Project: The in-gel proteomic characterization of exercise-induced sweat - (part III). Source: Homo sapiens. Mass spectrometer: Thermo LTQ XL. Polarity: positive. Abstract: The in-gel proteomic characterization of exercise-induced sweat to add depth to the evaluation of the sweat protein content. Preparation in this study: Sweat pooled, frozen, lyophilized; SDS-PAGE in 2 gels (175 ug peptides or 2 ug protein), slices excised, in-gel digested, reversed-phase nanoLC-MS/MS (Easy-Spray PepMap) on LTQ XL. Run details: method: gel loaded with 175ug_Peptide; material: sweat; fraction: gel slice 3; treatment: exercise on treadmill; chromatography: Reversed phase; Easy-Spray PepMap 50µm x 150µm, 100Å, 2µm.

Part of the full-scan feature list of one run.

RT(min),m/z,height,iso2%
40.62,974.461,6.7e3,-
40.62,622.990,6.3e3,-
40.78,1065.088,2.2e4,-
40.78,437.288,2.2e4,-
40.78,951.031,2.1e4,-
40.78,1163.598,2.0e4,-
40.78,1558.902,2.0e4,-
40.78,795.452,2.0e4,-
40.78,661.363,2.0e4,-
40.78,937.491,1.9e4,-
40.78,1002.039,1.8e4,-
40.78,590.327,1.8e4,-
40.78,1428.866,1.6e4,-
40.78,1080.561,1.4e4,-
40.78,1191.594,1.3e4,-
40.78,359.172,1.3e4,-
40.78,1544.887,1.3e4,-
40.78,352.199,9.3e3,-
40.78,1192.575,8.9e3,-
40.78,430.194,8.9e3,-
40.78,559.237,8.1e3,-
40.78,1058.080,7.8e3,-
40.93,358.992,1.1e4,-
41.09,422.981,1.1e4,-
41.25,470.240,1.8e4,-
41.25,778.910,1.7e4,-
41.41,1596.539,1.2e4,-
41.41,729.435,8.4e3,-
41.41,1567.739,7.4e3,-
41.57,461.023,2.2e4,-
41.57,1561.318,1.2e4,-
41.57,1573.743,1.0e4,-
41.57,1593.990,9.6e3,-
41.57,1090.589,4.7e3,-
41.72,1561.519,1.4e4,-
41.72,1765.039,9.1e3,-
41.72,633.252,8.7e3,-
41.72,1631.947,8.7e3,-
41.72,1412.835,7.2e3,-
41.72,1591.733,6.4e3,-
41.87,1559.523,1.8e4,-
41.87,1634.346,1.7e4,-
41.87,1588.734,1.3e4,-
41.87,1675.261,1.2e4,-
41.87,1632.145,1.1e4,-
41.87,1758.040,1.1e4,-
41.87,1632.349,1.0e4,-
41.87,1584.229,9.8e3,-
41.87,1567.931,9.7e3,-
42.03,1672.017,1.7e4,-
42.03,1681.019,1.6e4,-
42.03,1567.325,1.6e4,-
42.03,1594.486,1.3e4,-
42.03,1555.321,1.3e4,-
42.03,1637.748,1.2e4,-
42.03,1674.509,1.0e4,-
42.03,1055.496,6.5e3,-
42.19,1682.270,1.4e4,-
42.19,1494.103,1.3e4,-
42.19,605.257,1.1e4,-
42.19,1601.487,6.9e3,-
42.34,1560.248,2.0e4,-
42.34,1670.761,1.5e4,-
42.49,1658.158,1.9e4,-
42.49,1619.743,1.8e4,-
42.49,1667.759,1.7e4,-
42.63,1564.516,1.1e4,-
42.77,1622.943,2.2e4,-
42.77,1567.529,2.0e4,-
42.77,1695.182,1.7e4,-
42.77,1758.789,1.4e4,-
43.07,1622.536,2.1e4,-
43.07,1623.341,2.0e4,-
43.07,1587.933,1.7e4,-
43.22,1736.370,2.2e4,-
43.22,1667.514,2.0e4,-
43.22,1590.930,2.0e4,-
43.22,1681.018,2.0e4,-
43.22,1759.538,1.9e4,-
43.22,1759.788,1.9e4,-
43.22,1998.268,1.9e4,-
43.22,1762.292,1.9e4,-
43.22,1593.735,1.8e4,-
43.22,1600.777,1.7e4,-
43.22,1473.865,1.7e4,-
43.22,1750.289,1.6e4,-
43.38,1674.257,2.2e4,-
43.38,1630.950,2.1e4,-
43.38,1596.733,2.1e4,-
43.38,1555.921,2.0e4,-
43.38,1591.334,2.0e4,-
43.38,413.182,1.9e4,-
43.38,1944.586,1.9e4,-
43.38,1596.984,1.9e4,-
43.38,1633.745,1.8e4,-
43.38,1556.120,1.8e4,-
43.38,1997.934,1.7e4,-
43.53,1558.922,2.2e4,-
43.53,1669.256,2.1e4,-
43.69,1748.038,2.0e4,-
